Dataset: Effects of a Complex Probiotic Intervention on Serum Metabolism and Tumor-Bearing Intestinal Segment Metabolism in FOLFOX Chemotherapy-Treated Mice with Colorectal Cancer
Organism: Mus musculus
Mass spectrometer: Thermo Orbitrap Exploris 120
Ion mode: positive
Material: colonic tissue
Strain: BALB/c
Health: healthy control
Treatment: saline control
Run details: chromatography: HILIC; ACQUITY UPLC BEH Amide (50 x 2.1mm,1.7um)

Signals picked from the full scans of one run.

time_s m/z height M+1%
53 426.148 1.6e5 -
53 151.123 1.6e5 -
53 777.584 1.5e5 -
53 146.060 1.5e5 -
54 507.269 1.7e6 23
54 181.028 9.7e5 -
54 169.059 5.9e5 -
54 121.059 2.8e5 -
54 335.193 2.8e5 -
54 302.305 2.5e5 -
54 300.290 2.2e5 -
54 518.324 1.9e5 -
54 274.093 1.6e5 -
55 218.113 2.2e6 10
55 125.038 1.1e6 -
55 290.135 9.5e5 11
55 74.060 6.3e5 -
55 262.140 5.2e5 -
55 154.097 3.6e5 -
55 104.992 2.7e5 -
55 502.314 2.4e5 -
55 316.285 2.3e5 -
55 128.082 2.2e5 -
55 174.066 2.1e5 -
55 340.198 1.9e5 -
55 240.095 1.9e5 -
55 356.104 1.7e5 -
55 312.117 1.6e5 -
55 256.069 1.6e5 -
55 273.091 1.5e5 -
55 523.243 1.5e6 24
55 200.103 1.3e6 -
55 449.266 1.0e6 21
55 313.274 9.4e5 22
55 530.345 9.3e5 29
55 201.087 8.6e5 -
55 326.088 8.3e5 19
55 463.282 5.8e5 28
55 313.155 5.2e5 22
55 371.229 3.2e5 -
